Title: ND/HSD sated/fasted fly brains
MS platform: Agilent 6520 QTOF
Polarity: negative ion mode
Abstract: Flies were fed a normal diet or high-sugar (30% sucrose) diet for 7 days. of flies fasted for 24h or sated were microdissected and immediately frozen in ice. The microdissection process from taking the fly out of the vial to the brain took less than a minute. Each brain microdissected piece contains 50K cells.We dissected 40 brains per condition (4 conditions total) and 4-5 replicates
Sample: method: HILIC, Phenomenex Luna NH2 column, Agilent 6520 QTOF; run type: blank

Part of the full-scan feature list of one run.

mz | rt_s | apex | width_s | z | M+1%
698.766 | 1501 | 6.9e2 | 16 | - | -
176.933 | 1502 | 1.1e3 | 8 | - | -
551.816 | 1502 | 8.4e2 | 39 | - | -
276.880 | 1503 | 1.1e3 | 87 | - | -
198.951 | 1503 | 8.3e2 | 5 | - | -
176.978 | 1503 | 6.2e2 | 8 | - | -
362.892 | 1503 | 5.5e2 | 8 | - | -
418.867 | 1503 | 5.5e2 | 4 | - | -
762.764 | 1504 | 9.0e2 | 59 | - | -
329.030 | 1504 | 7.5e2 | 21 | - | -
94.983 | 1504 | 7.4e2 | 25 | - | -
354.955 | 1505 | 8.7e2 | 25 | - | -
674.793 | 1505 | 7.0e2 | 11 | - | -
397.043 | 1505 | 6.6e2 | 23 | - | -
690.771 | 1505 | 6.3e2 | 10 | - | -
236.913 | 1505 | 5.8e2 | 11 | - | -
648.803 | 1505 | 5.6e2 | 30 | - | -
699.796 | 1506 | 1.1e3 | 213 | - | -
432.831 | 1506 | 1.1e3 | 38 | - | -
332.886 | 1506 | 1.1e3 | 6 | - | -
491.801 | 1506 | 9.0e2 | 67 | - | -
438.882 | 1506 | 6.6e2 | 27 | - | -
235.921 | 1506 | 6.4e2 | 12 | - | -
248.972 | 1506 | 5.6e2 | 34 | - | -
270.931 | 1507 | 1.2e3 | 8 | - | -
863.738 | 1507 | 6.9e2 | 18 | - | -
778.776 | 1507 | 6.2e2 | 20 | - | -
198.995 | 1507 | 6.1e2 | 8 | - | -
417.869 | 1507 | 6.0e2 | 11 | - | -
348.864 | 1508 | 7.6e2 | 10 | - | -
354.961 | 1508 | 7.1e2 | 16 | - | -
319.885 | 1508 | 6.9e2 | 13 | - | -
804.773 | 1508 | 6.4e2 | 27 | - | -
271.882 | 1508 | 6.3e2 | 35 | - | -
882.743 | 1508 | 5.6e2 | 75 | - | -
997.009 | 1508 | 5.4e2 | 19 | - | -
581.817 | 1509 | 9.9e2 | 11 | - | -
550.767 | 1509 | 9.2e2 | 39 | - | -
312.984 | 1509 | 8.7e2 | 16 | - | -
684.779 | 1509 | 7.2e2 | 16 | 1 | 39
408.823 | 1509 | 6.7e2 | 35 | - | -
217.002 | 1509 | 6.5e2 | 23 | - | -
521.848 | 1509 | 6.3e2 | 9 | - | -
382.907 | 1509 | 5.8e2 | 17 | - | -
813.750 | 1509 | 5.7e2 | 7 | - | -
276.928 | 1510 | 1.1e3 | 17 | - | -
175.955 | 1510 | 8.8e2 | 22 | - | -
296.880 | 1510 | 6.9e2 | 31 | - | -
759.769 | 1511 | 1.2e3 | 167 | - | -
786.758 | 1511 | 8.0e2 | 114 | - | -
343.997 | 1511 | 7.4e2 | 30 | - | -
422.861 | 1511 | 6.5e2 | 18 | - | -
562.836 | 1511 | 5.5e2 | 10 | - | -
516.802 | 1512 | 1.1e3 | 18 | - | -
604.813 | 1512 | 8.0e2 | 29 | - | -
94.980 | 1512 | 6.6e2 | 25 | - | -
375.855 | 1512 | 6.0e2 | 10 | - | -
364.889 | 1513 | 1.0e3 | 22 | - | -
295.888 | 1513 | 9.6e2 | 64 | - | -
968.001 | 1514 | 1.2e3 | 189 | - | -
285.097 | 1514 | 9.3e2 | 40 | - | -
431.835 | 1514 | 9.0e2 | 70 | - | -
330.994 | 1514 | 6.0e2 | 51 | - | -
576.823 | 1514 | 5.9e2 | 44 | - | -
502.836 | 1516 | 1.2e3 | 99 | 1 | 30
624.819 | 1516 | 6.9e2 | 63 | - | -
516.812 | 1517 | 9.6e2 | 23 | - | -
198.957 | 1517 | 8.5e2 | 8 | - | -
400.863 | 1517 | 8.2e2 | 53 | - | -
630.788 | 1517 | 8.2e2 | 16 | - | -
787.752 | 1517 | 5.8e2 | 27 | - | -
559.804 | 1517 | 5.5e2 | 9 | - | -
582.811 | 1518 | 6.2e2 | 39 | - | -
382.900 | 1518 | 5.5e2 | 22 | - | -
621.823 | 1519 | 8.5e2 | 46 | - | -
484.880 | 1519 | 5.5e2 | 16 | - | -
595.805 | 1520 | 1.1e3 | 19 | - | -
1034.990 | 1520 | 1.1e3 | 78 | - | -
191.022 | 1520 | 6.9e2 | 15 | - | -
434.833 | 1520 | 5.9e2 | 9 | - | -
658.791 | 1521 | 1.2e3 | 351 | - | -
632.790 | 1521 | 5.6e2 | 39 | - | -
943.720 | 1521 | 5.5e2 | 53 | - | -
285.046 | 1522 | 1.2e3 | 13 | - | -
381.905 | 1522 | 8.5e2 | 43 | - | -
143.108 | 1522 | 8.1e2 | 42 | - | -
177.042 | 1522 | 7.4e2 | 20 | - | -
674.799 | 1522 | 7.4e2 | 10 | - | -
174.059 | 1522 | 7.3e2 | 22 | - | -
272.934 | 1522 | 6.8e2 | 25 | - | -
543.849 | 1522 | 6.6e2 | 57 | - | -
664.779 | 1522 | 5.9e2 | 25 | - | -
551.815 | 1523 | 1.0e3 | 16 | - | -
538.803 | 1523 | 8.7e2 | 16 | - | -
211.918 | 1523 | 7.3e2 | 26 | - | -
319.885 | 1523 | 7.2e2 | 17 | - | -
285.096 | 1523 | 7.0e2 | 17 | - | -
198.997 | 1523 | 6.0e2 | 22 | - | -
345.012 | 1523 | 5.4e2 | 9 | - | -
698.772 | 1523 | 5.4e2 | 6 | - | -
916.721 | 1524 | 5.6e2 | 121 | - | -
272.883 | 1525 | 9.2e2 | 13 | - | -
312.984 | 1525 | 9.2e2 | 12 | - | -
708.775 | 1525 | 7.6e2 | 88 | - | -
329.030 | 1525 | 5.9e2 | 14 | - | -
252.923 | 1526 | 1.1e3 | 24 | - | -
276.879 | 1526 | 9.8e2 | 25 | - | -
193.052 | 1526 | 7.7e2 | 19 | - | -
614.784 | 1526 | 6.9e2 | 74 | - | -
150.940 | 1527 | 9.1e2 | 7 | - | -
198.954 | 1527 | 7.9e2 | 21 | - | -
561.802 | 1527 | 7.5e2 | 13 | - | -
120.038 | 1527 | 5.8e2 | 9 | - | -
152.934 | 1528 | 8.2e2 | 39 | - | -
271.878 | 1528 | 6.8e2 | 9 | - | -
343.999 | 1528 | 5.8e2 | 12 | - | -
313.902 | 1529 | 9.2e2 | 51 | - | -
392.854 | 1529 | 8.8e2 | 52 | - | -
786.754 | 1529 | 7.4e2 | 19 | - | -
400.857 | 1529 | 7.3e2 | 13 | - | -
319.891 | 1530 | 7.6e2 | 8 | - | -
598.821 | 1530 | 7.4e2 | 32 | - | -
555.812 | 1530 | 6.4e2 | 33 | - | -
287.911 | 1531 | 9.8e2 | 41 | - | -
320.887 | 1531 | 7.2e2 | 64 | - | -
217.002 | 1531 | 5.5e2 | 4 | - | -
270.928 | 1532 | 1.2e3 | 10 | - | -
176.979 | 1532 | 7.0e2 | 7 | - | -
356.846 | 1532 | 7.0e2 | 16 | - | -
254.955 | 1533 | 1.0e3 | 30 | - | -
332.886 | 1533 | 9.7e2 | 32 | - | -
283.264 | 1533 | 5.9e2 | 27 | - | -
478.837 | 1534 | 1.0e3 | 73 | - | -
804.778 | 1534 | 7.3e2 | 9 | - | -
521.843 | 1534 | 6.7e2 | 25 | - | -
208.070 | 1535 | 9.5e2 | 45 | - | -
291.088 | 1535 | 7.2e2 | 11 | - | -
550.767 | 1536 | 9.6e2 | 47 | - | -
967.994 | 1536 | 9.0e2 | 9 | - | -
350.853 | 1536 | 7.7e2 | 28 | - | -
397.043 | 1536 | 6.7e2 | 27 | - | -
736.769 | 1536 | 6.6e2 | 115 | - | -
354.954 | 1536 | 6.4e2 | 8 | - | -
293.046 | 1536 | 5.5e2 | 9 | - | -
598.810 | 1537 | 7.7e2 | 6 | - | -
452.820 | 1537 | 7.3e2 | 14 | - | -
171.140 | 1537 | 6.8e2 | 9 | - | -
356.991 | 1537 | 5.9e2 | 6 | - | -
628.742 | 1537 | 5.7e2 | 23 | - | -
255.235 | 1538 | 9.5e2 | 4 | - | -
597.822 | 1538 | 9.0e2 | 7 | - | -
613.779 | 1538 | 7.6e2 | 8 | - | -
690.764 | 1538 | 5.8e2 | 59 | - | -
355.855 | 1538 | 5.6e2 | 11 | - | -
198.957 | 1539 | 1.2e3 | 9 | - | -
639.788 | 1539 | 1.2e3 | 9 | - | -
545.844 | 1539 | 6.9e2 | 11 | - | -
285.096 | 1540 | 1.1e3 | 17 | - | -
432.833 | 1540 | 1.1e3 | 33 | - | -
295.888 | 1540 | 9.0e2 | 49 | - | -
559.808 | 1540 | 7.6e2 | 62 | - | -
362.895 | 1540 | 7.1e2 | 39 | - | -
737.768 | 1540 | 6.2e2 | 20 | - | -
664.772 | 1540 | 5.8e2 | 9 | - | -
314.898 | 1541 | 1.2e3 | 8 | - | -
551.819 | 1541 | 7.8e2 | 15 | - | -
236.914 | 1541 | 5.6e2 | 11 | - | -
434.832 | 1541 | 5.6e2 | 6 | - | -
838.744 | 1542 | 1.1e3 | 170 | - | -
255.233 | 1542 | 1.1e3 | 6 | - | -
786.760 | 1542 | 7.9e2 | 15 | - | -
319.888 | 1542 | 7.5e2 | 44 | - | -
807.991 | 1542 | 6.3e2 | 89 | - | -
271.878 | 1542 | 6.3e2 | 12 | - | -
1062.017 | 1542 | 5.6e2 | 48 | - | -
198.952 | 1543 | 8.6e2 | 6 | - | -
459.830 | 1543 | 7.3e2 | 28 | - | -
356.848 | 1543 | 6.3e2 | 13 | - | -
516.797 | 1544 | 9.9e2 | 5 | - | -
141.015 | 1544 | 7.0e2 | 15 | - | -
562.829 | 1544 | 6.1e2 | 12 | - | -
983.998 | 1545 | 9.2e2 | 93 | - | -
672.753 | 1545 | 8.5e2 | 27 | - | -
538.803 | 1545 | 8.4e2 | 26 | - | -
177.040 | 1545 | 6.6e2 | 35 | - | -
561.818 | 1545 | 5.9e2 | 8 | - | -
253.019 | 1546 | 1.1e3 | 32 | - | -
291.090 | 1546 | 8.3e2 | 6 | - | -
296.878 | 1546 | 6.2e2 | 7 | - | -
254.953 | 1548 | 9.2e2 | 9 | - | -
840.745 | 1548 | 6.1e2 | 53 | - | -
806.767 | 1548 | 5.8e2 | 19 | - | -
698.761 | 1549 | 6.5e2 | 11 | - | -
253.021 | 1550 | 1.0e3 | 47 | - | -
598.821 | 1550 | 6.1e2 | 19 | - | -
382.903 | 1550 | 6.0e2 | 28 | - | -
434.971 | 1550 | 5.5e2 | 23 | - | -
491.797 | 1551 | 9.8e2 | 15 | - | -
623.823 | 1551 | 7.6e2 | 37 | - | -
174.059 | 1551 | 5.7e2 | 9 | - | -
235.919 | 1551 | 5.5e2 | 8 | - | -
330.850 | 1552 | 1.0e3 | 7 | - | -
354.949 | 1552 | 8.3e2 | 6 | - | -
356.994 | 1552 | 7.5e2 | 27 | - | -
350.917 | 1552 | 6.9e2 | 11 | - | -
291.086 | 1552 | 6.3e2 | 5 | - | -
597.812 | 1553 | 8.2e2 | 23 | - | -
659.782 | 1553 | 5.8e2 | 18 | - | -
168.963 | 1554 | 1.0e3 | 87 | - | -
674.788 | 1554 | 7.6e2 | 14 | - | -
193.053 | 1554 | 7.1e2 | 33 | - | -
561.811 | 1554 | 6.9e2 | 20 | - | -
559.804 | 1554 | 6.7e2 | 12 | - | -
373.856 | 1554 | 6.6e2 | 14 | - | -
296.881 | 1554 | 6.5e2 | 20 | - | -
839.744 | 1554 | 6.5e2 | 83 | - | -
576.821 | 1554 | 5.9e2 | 38 | - | -
882.751 | 1554 | 5.8e2 | 10 | - | -
432.829 | 1555 | 1.1e3 | 9 | - | -
478.838 | 1555 | 1.0e3 | 32 | - | -
150.941 | 1555 | 9.6e2 | 15 | - | -
742.751 | 1555 | 6.8e2 | 19 | - | -
422.861 | 1555 | 5.9e2 | 34 | - | -
345.014 | 1555 | 5.8e2 | 23 | - | -
255.235 | 1556 | 1.0e3 | 14 | - | -
392.852 | 1556 | 8.7e2 | 13 | - | -
804.760 | 1556 | 6.9e2 | 20 | - | -
664.775 | 1556 | 5.6e2 | 8 | - | -
348.861 | 1557 | 9.0e2 | 22 | - | -
287.913 | 1557 | 7.1e2 | 9 | - | -
736.762 | 1557 | 6.5e2 | 8 | - | -
648.813 | 1557 | 5.8e2 | 42 | - | -
340.893 | 1557 | 5.8e2 | 14 | - | -
195.941 | 1557 | 5.6e2 | 12 | - | -
271.878 | 1558 | 8.9e2 | 6 | - | -
390.869 | 1558 | 8.7e2 | 10 | - | -
356.851 | 1558 | 6.0e2 | 5 | - | -
863.738 | 1558 | 5.8e2 | 33 | - | -
866.742 | 1559 | 5.6e2 | 11 | - | -
235.918 | 1560 | 7.0e2 | 14 | - | -
285.047 | 1561 | 1.2e3 | 52 | - | -
516.800 | 1561 | 1.1e3 | 11 | - | -
312.982 | 1561 | 8.9e2 | 7 | - | -
343.995 | 1561 | 6.0e2 | 31 | - | -
432.835 | 1562 | 1.0e3 | 6 | - | -
332.892 | 1562 | 9.2e2 | 11 | - | -
176.979 | 1562 | 6.4e2 | 25 | - | -
175.957 | 1562 | 6.3e2 | 11 | - | -
276.881 | 1563 | 1.1e3 | 15 | - | -
285.101 | 1563 | 7.6e2 | 9 | - | -
837.748 | 1563 | 6.5e2 | 110 | - | -
727.788 | 1563 | 5.6e2 | 73 | - | -
452.825 | 1564 | 9.2e2 | 68 | - | -
597.825 | 1564 | 8.9e2 | 5 | - | -
701.804 | 1564 | 7.8e2 | 11 | - | -
364.886 | 1564 | 7.6e2 | 7 | - | -
555.809 | 1564 | 6.1e2 | 9 | - | -
320.883 | 1564 | 6.1e2 | 9 | - | -
786.758 | 1564 | 6.0e2 | 9 | - | -
434.969 | 1565 | 6.0e2 | 26 | - | -
648.806 | 1565 | 5.9e2 | 6 | - | -
208.071 | 1566 | 9.4e2 | 9 | - | -
317.891 | 1566 | 7.8e2 | 42 | - | -
556.802 | 1566 | 5.8e2 | 27 | - | -
362.898 | 1566 | 5.6e2 | 16 | - | -
255.232 | 1567 | 1.1e3 | 12 | - | -
174.058 | 1567 | 7.2e2 | 16 | - | -
340.894 | 1567 | 6.7e2 | 12 | - | -
195.937 | 1567 | 5.8e2 | 10 | - | -
432.828 | 1568 | 1.1e3 | 5 | - | -
392.855 | 1568 | 8.4e2 | 24 | - | -
521.837 | 1568 | 5.9e2 | 8 | - | -
595.794 | 1569 | 1.1e3 | 11 | - | -
716.760 | 1569 | 1.1e3 | 116 | - | -
177.039 | 1569 | 6.4e2 | 10 | - | -
559.810 | 1569 | 6.1e2 | 19 | - | -
373.863 | 1569 | 6.1e2 | 24 | - | -
521.849 | 1570 | 7.1e2 | 19 | - | -
614.786 | 1570 | 7.1e2 | 27 | 1 | 59
285.094 | 1571 | 1.2e3 | 8 | - | -
354.954 | 1571 | 7.7e2 | 11 | - | -
345.009 | 1571 | 6.7e2 | 30 | - | -
271.877 | 1571 | 6.1e2 | 12 | - | -
134.973 | 1572 | 9.0e2 | 41 | - | -
674.787 | 1572 | 6.2e2 | 20 | - | -
884.743 | 1572 | 5.5e2 | 29 | - | -
330.996 | 1572 | 5.4e2 | 22 | - | -
337.064 | 1573 | 8.7e2 | 17 | - | -
640.782 | 1574 | 1.3e3 | 231 | - | -
143.108 | 1574 | 8.3e2 | 10 | - | -
408.874 | 1574 | 7.5e2 | 19 | - | -
176.978 | 1574 | 7.5e2 | 12 | - | -
356.991 | 1575 | 9.4e2 | 8 | - | -
561.816 | 1575 | 7.7e2 | 27 | - | -
426.023 | 1575 | 5.8e2 | 19 | - | -
252.924 | 1576 | 1.3e3 | 21 | - | -
505.989 | 1576 | 8.4e2 | 19 | - | -
512.796 | 1576 | 5.7e2 | 10 | - | -
787.754 | 1576 | 5.5e2 | 35 | - | -
253.022 | 1577 | 1.1e3 | 12 | - | -
287.911 | 1577 | 9.6e2 | 38 | - | -
175.954 | 1577 | 7.3e2 | 15 | - | -
397.043 | 1577 | 6.6e2 | 26 | - | -
152.933 | 1577 | 5.9e2 | 15 | - | -
339.899 | 1578 | 1.3e3 | 11 | - | -
630.794 | 1578 | 1.2e3 | 194 | - | -
717.756 | 1578 | 7.0e2 | 11 | - | -
598.818 | 1578 | 6.9e2 | 34 | - | -
742.760 | 1578 | 6.5e2 | 18 | - | -
943.716 | 1578 | 5.8e2 | 70 | - | -
698.749 | 1578 | 5.5e2 | 15 | - | -
295.887 | 1579 | 7.4e2 | 9 | - | -
235.921 | 1579 | 7.1e2 | 12 | - | -
492.798 | 1579 | 7.0e2 | 21 | - | -
1034.985 | 1579 | 6.5e2 | 7 | - | -
356.848 | 1579 | 6.1e2 | 7 | - | -
484.878 | 1579 | 5.5e2 | 43 | - | -
332.884 | 1580 | 8.1e2 | 11 | - | -
521.839 | 1580 | 6.4e2 | 17 | - | -
702.790 | 1580 | 5.6e2 | 4 | - | -
275.882 | 1581 | 1.0e3 | 14 | - | -
684.788 | 1581 | 8.4e2 | 105 | - | -
254.953 | 1581 | 7.2e2 | 11 | - | -
255.236 | 1581 | 6.9e2 | 13 | - | -
659.791 | 1582 | 7.2e2 | 31 | - | -
690.763 | 1582 | 6.4e2 | 48 | - | -
516.809 | 1583 | 1.1e3 | 14 | - | -
491.804 | 1583 | 6.8e2 | 5 | - | -
350.858 | 1583 | 5.7e2 | 7 | - | -
198.998 | 1585 | 7.7e2 | 34 | - | -
597.813 | 1585 | 6.8e2 | 11 | - | -
216.915 | 1585 | 6.2e2 | 10 | - | -
408.822 | 1586 | 8.8e2 | 38 | - | -
742.751 | 1586 | 6.7e2 | 20 | - | -
209.067 | 1586 | 6.0e2 | 22 | - | -
812.747 | 1587 | 8.0e2 | 20 | - | -
593.780 | 1587 | 7.4e2 | 62 | - | -
372.965 | 1587 | 5.5e2 | 5 | - | -
270.932 | 1588 | 1.1e3 | 10 | - | -
171.139 | 1588 | 7.8e2 | 9 | - | -
354.960 | 1588 | 7.4e2 | 14 | - | -
157.947 | 1589 | 6.0e2 | 29 | - | -
804.769 | 1589 | 6.0e2 | 23 | - | -
805.755 | 1589 | 5.7e2 | 10 | - | -
763.756 | 1590 | 6.1e2 | 14 | - | -
255.235 | 1591 | 7.9e2 | 8 | - | -
820.735 | 1591 | 5.7e2 | 44 | - | -
865.738 | 1591 | 5.7e2 | 22 | - | -
735.769 | 1592 | 9.2e2 | 105 | - | -
614.781 | 1592 | 8.5e2 | 29 | - | -
211.917 | 1592 | 5.6e2 | 11 | - | -
664.776 | 1593 | 5.5e2 | 16 | - | -
837.738 | 1593 | 5.5e2 | 13 | - | -
432.832 | 1594 | 1.2e3 | 100 | - | -
356.993 | 1594 | 9.1e2 | 24 | - | -
726.788 | 1594 | 9.0e2 | 137 | - | -
312.984 | 1594 | 8.7e2 | 5 | - | -
733.768 | 1594 | 7.9e2 | 125 | - | -
725.793 | 1594 | 6.2e2 | 39 | - | -
372.958 | 1594 | 5.9e2 | 9 | - | -
582.813 | 1594 | 5.7e2 | 44 | - | -
516.804 | 1595 | 1.2e3 | 9 | - | -
672.754 | 1595 | 9.2e2 | 65 | - | -
332.885 | 1595 | 9.1e2 | 8 | - | -
175.954 | 1595 | 8.6e2 | 7 | - | -
176.980 | 1595 | 7.3e2 | 8 | - | -
177.042 | 1595 | 7.3e2 | 15 | - | -
674.797 | 1595 | 7.1e2 | 16 | - | -
208.071 | 1596 | 1.0e3 | 35 | - | -
717.758 | 1596 | 7.0e2 | 38 | - | -
452.825 | 1596 | 6.8e2 | 15 | - | -
356.852 | 1596 | 6.8e2 | 24 | - | -
337.063 | 1597 | 1.0e3 | 8 | - | -
699.789 | 1597 | 8.1e2 | 11 | - | -
340.894 | 1597 | 8.0e2 | 25 | - | -
354.961 | 1597 | 7.0e2 | 10 | - | -
813.749 | 1597 | 5.7e2 | 55 | - | -
331.911 | 1597 | 5.5e2 | 36 | - | -
270.929 | 1598 | 1.2e3 | 8 | - | -
373.861 | 1598 | 9.2e2 | 27 | - | -
538.805 | 1598 | 7.0e2 | 23 | - | -
778.774 | 1598 | 6.6e2 | 119 | - | -
436.853 | 1598 | 5.8e2 | 5 | - | -
212.914 | 1599 | 1.3e3 | 17 | - | -
272.882 | 1599 | 1.2e3 | 93 | - | -
252.922 | 1599 | 1.0e3 | 6 | - | -
198.999 | 1599 | 8.1e2 | 8 | - | -
942.717 | 1599 | 6.3e2 | 85 | - | -
120.040 | 1599 | 6.3e2 | 15 | - | -
372.964 | 1599 | 6.2e2 | 10 | - | -
614.788 | 1599 | 6.0e2 | 10 | - | -
358.881 | 1600 | 1.2e3 | 55 | - | -
491.799 | 1600 | 8.1e2 | 19 | - | -
812.751 | 1600 | 7.4e2 | 19 | - | -
762.767 | 1600 | 7.4e2 | 40 | - | -
350.912 | 1600 | 5.6e2 | 9 | - | -
598.820 | 1601 | 8.6e2 | 23 | - | -
235.922 | 1601 | 8.1e2 | 33 | - | -
285.097 | 1601 | 7.8e2 | 25 | - | -
400.861 | 1601 | 7.4e2 | 62 | - | -
